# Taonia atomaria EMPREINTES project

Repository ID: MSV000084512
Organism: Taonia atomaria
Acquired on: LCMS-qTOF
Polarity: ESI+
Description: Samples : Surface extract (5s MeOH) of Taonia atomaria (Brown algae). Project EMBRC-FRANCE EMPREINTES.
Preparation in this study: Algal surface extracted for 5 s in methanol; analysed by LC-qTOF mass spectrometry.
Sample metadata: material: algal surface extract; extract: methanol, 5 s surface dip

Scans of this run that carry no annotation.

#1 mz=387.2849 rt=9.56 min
      M/Z INTENSITY
-------------------
  57.0656         6
  69.0677        25
  79.0538         7
  81.0695       100
  83.0848         5
  95.0869        30
  98.9855         6
 107.0881        13
 109.1036        13
 112.9934         6
 121.1048        19
 131.0053        85
 134.9988         5
 135.1209         5
 137.1363        12
 149.0166        42
 149.1377         6
 167.0276        59
 168.0307         4
 185.0386        13
 190.0428         5
 385.2969        43

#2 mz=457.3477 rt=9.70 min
      M/Z INTENSITY
-------------------
 119.0885       100
 121.0168        43
 137.0126        54
 153.0078        15
 155.0236        18
 171.0188        66
 263.1315        24
 281.1421        24
 299.1543        99
 300.1556        17

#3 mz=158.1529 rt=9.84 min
      M/Z INTENSITY
-------------------
  46.0576         3
  55.0495         4
  57.0651        27
  58.0606       100
  60.0401         5
  67.0526         2
  69.0676         3
  81.0692         7
  83.0490         5
  85.0649        15
  95.0860         3
  97.0089         3
  99.0457        18
 102.1301        23
 104.0332         3
 105.0409         5
 113.0389         2
 114.0463         3
 123.1204        14

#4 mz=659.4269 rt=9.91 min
      M/Z INTENSITY
-------------------
 107.0880         6
 109.1037       100
 110.1074         8
 119.0886        11
 121.1044         6
 133.1049         6
 135.0841        12
 145.1053         6
 147.0850        15
 149.1002        13
 157.1056        10
 159.0852         7
 161.1008        10
 171.1215         8
 173.1373         9
 185.1375         7
 197.1375         9
 199.1532        12
 209.1375         6
 213.1323        15
 251.1844         6
 263.1844         6

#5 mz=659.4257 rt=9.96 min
      M/Z INTENSITY
-------------------
  67.0515         7
 107.0878         8
 109.1037       100
 110.1073         9
 119.0886         9
 121.1042         8
 127.1151         6
 135.0843        10
 145.1055         7
 147.0847        15
 149.1003        12
 157.1058         9
 159.0848         7
 161.1008         9
 171.1216         8
 173.1374         9
 185.1373         7
 197.1373         8
 199.1529        12
 211.1526         6
 213.1325        13
 411.2728         6

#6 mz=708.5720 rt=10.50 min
      M/Z INTENSITY
-------------------
 173.1365        27
 217.1102         7
 253.1980         5
 255.2148        15
 257.2316         7
 269.1935         5
 271.2112         4
 287.2049         6
 326.3828         3
 338.3468         3
 357.2468        15
 359.2545         6
 375.2231         4
 391.2527         3
 395.2349         5
 406.3331         5
 407.3365         3
 428.3424         5
 434.3265         4
 446.3514         5
 480.3773         3
 706.5833       100

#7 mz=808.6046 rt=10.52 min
      M/Z INTENSITY
-------------------
 144.1056         5
 184.0787        15
 406.3341         6
 504.3751        12
 522.3908         7
 806.6246       100

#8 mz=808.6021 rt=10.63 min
      M/Z INTENSITY
-------------------
 184.0787       100
 311.2616        25
 406.3317        21
 471.3173        25
 504.3763        53
 522.3879        71
 703.5482        35
 806.6248        85

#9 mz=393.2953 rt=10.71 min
      M/Z INTENSITY
-------------------
  45.0255         5
  57.0652        25
  71.0830        20
  81.0696         4
  83.0850         3
  89.0601        11
  95.0868         3
  97.1027         4
 107.0719         4
 109.1044         4
 121.1038         3
 125.1370         2
 133.0894         8
 149.0274       100
 150.0303         6
 167.0380        13
 168.0423         3
 195.1267         5
 274.9849         3
 281.1764        14
 350.9896         5
 351.2564         3

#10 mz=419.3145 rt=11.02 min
      M/Z INTENSITY
-------------------
  57.0652        36
  71.0836        54
  72.0866         3
  85.1013        27
  89.0603         3
 149.0275       100
 150.0310         6
 167.0386        11
 378.3380         5

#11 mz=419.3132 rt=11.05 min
      M/Z INTENSITY
-------------------
  57.0652        41
  71.0835        61
  72.0872         2
  85.1010        29
  89.0604         3
 149.0273       100
 150.0309        10
 167.0383        11
 378.3378         4

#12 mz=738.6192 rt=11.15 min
      M/Z INTENSITY
-------------------
  74.0949         7
  81.0696         2
  93.0704         2
 149.0262         2
 173.1368         7
 184.0782         7
 215.1287         3
 257.2309         2
 259.2449         4
 269.2129         2
 311.2625         2
 313.2772         3
 338.3458        11
 339.3486         2
 355.2843         2
 393.3018         3
 413.2700        16
 414.2737         2
 441.3039         4
 597.4971         8
 735.6182         4
 736.6309       100

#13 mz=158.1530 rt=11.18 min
      M/Z INTENSITY
-------------------
  55.0125         3
  57.0654        16
  58.0607       100
  59.0452         2
  60.0405         3
  81.0695         4
  83.0493         4
  85.0648        14
  95.0868         2
  99.0455        33
 102.1297        19
 116.1098         3
 123.1202        18
 140.1473         3
 156.1425         2

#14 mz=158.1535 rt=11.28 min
      M/Z INTENSITY
-------------------
  55.0126         4
  58.0606       100
  60.0399         2
  67.0516         3
  81.0694         6
  83.0489         3
  85.0647        15
  99.0458        17
 102.1296        15
 123.1204         9

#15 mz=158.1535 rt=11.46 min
      M/Z INTENSITY
-------------------
  46.0578         2
  55.0126         6
  57.0651        21
  58.0606       100
  59.0643         4
  67.0516         2
  81.0695         5
  83.0490         3
  85.0650        14
  99.0460        16
 102.1299        17
 116.1094         2
 123.1202        13

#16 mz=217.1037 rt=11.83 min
      M/Z INTENSITY
-------------------
  57.0656         2
 159.1202         2
 215.1301       100
 215.2623         2

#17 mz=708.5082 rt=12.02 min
      M/Z INTENSITY
-------------------
  46.0576        59
 133.0895         3
 283.2684         3
 439.2062         3
 495.2728        22
 496.2740         9
 551.3377        68
 552.3401        27
 607.4040       100
 608.4070        42
 609.4079         9
 663.4706        65
 665.4798         8

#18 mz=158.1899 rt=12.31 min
      M/Z INTENSITY
-------------------
  46.0576         6
  55.0125        14
  58.0608       100
  59.0643         3
  81.0695         7
  85.0649        20
  99.0457        49
 100.0502         3
 100.1141         5
 102.1297        53
 103.1339         4
 123.1197        12

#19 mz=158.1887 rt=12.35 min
      M/Z INTENSITY
-------------------
  46.0576         9
  55.0128        15
  58.0607       100
  59.0454         3
  59.0641         5
  81.0695         5
  85.0648        19
  99.0459        54
 100.1138         6
 102.1299        66
 103.1327         4
 123.1198        15
 140.1472         3

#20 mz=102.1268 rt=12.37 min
      M/Z INTENSITY
-------------------
  46.0576        24
  55.0487        26
  57.0652        42
  58.0608        51
  59.0561       100
  72.0787        10
  74.0951        45
 100.1146        16
 102.1299        91

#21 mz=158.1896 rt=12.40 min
      M/Z INTENSITY
-------------------
  55.0127        15
  58.0608       100
  59.0645         3
  81.0700         9
  83.0486         3
  85.0651        13
  99.0460        52
 100.1142         7
 102.1299        58
 103.1329         3
 123.1204        11
 140.1488         3

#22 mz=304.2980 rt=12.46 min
      M/Z INTENSITY
-------------------
  58.0607        27
  73.0630         4
  89.0599         3
  91.0550       100
 122.1000         2
 181.0896         2
 196.0810         9
 212.2421        70
 213.2455        16
 285.1436         4
 302.1705         2
 302.2854         3

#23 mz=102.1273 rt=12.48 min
      M/Z INTENSITY
-------------------
  46.0572        25
  57.0654        43
  58.0605        58
  59.0562        80
  60.0773         5
  70.0662         3
  74.0947        39
  83.0861         3
 100.1136        14
 102.1301       100

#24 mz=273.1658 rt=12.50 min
      M/Z INTENSITY
-------------------
  46.0575         2
  97.0671         2
 106.0662         5
 123.1207         3
 135.1211         3
 154.0685         6
 161.1391         2
 167.0776        49
 180.0853       100
 195.0984         3
 196.1049         3
 215.1310         3
 235.1347         2
 240.2387         7
 247.1275         5
 258.1214         7
 271.1555        64

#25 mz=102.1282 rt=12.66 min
      M/Z INTENSITY
-------------------
  46.0576        28
  53.0350         2
  55.0491        21
  57.0652        58
  59.0564        63
  60.0770         3
  72.0787        10
  74.0954        25
  83.0860         3
 100.1140         7
 102.1298       100

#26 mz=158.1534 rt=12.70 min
      M/Z INTENSITY
-------------------
  46.0578         6
  55.0127         7
  58.0606       100
  59.0643         3
  67.0513         3
  81.0691         6
  85.0648        19
  99.0459        72
 100.1144         6
 102.1298        55
 103.1331         4
 123.1200        14
 140.1474         3
 156.1790         4

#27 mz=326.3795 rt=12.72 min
      M/Z INTENSITY
-------------------
  57.0654         1
  59.0447         1
  98.9862         1
 184.2113         1
 186.2268        10
 326.3826       100

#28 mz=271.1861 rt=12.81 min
      M/Z INTENSITY
-------------------
  57.0655         7
  74.0947         4
  79.0538         2
  83.0848         2
  89.0599         3
 106.0668        12
 133.0893         4
 167.0780        26
 168.0825         4
 180.0855       100
 195.0941         3
 228.2402         2
 240.2362         6
 258.1189         6
 269.2112         4

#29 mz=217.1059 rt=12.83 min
      M/Z INTENSITY
-------------------
 215.1303       100

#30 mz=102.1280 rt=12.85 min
      M/Z INTENSITY
-------------------
  45.0248         2
  46.0574        22
  52.9965         4
  55.0495        20
  57.0655        53
  59.0564        49
  72.0792        10
  74.0948        31
  83.0855         7
 100.1139        17
 102.1296       100
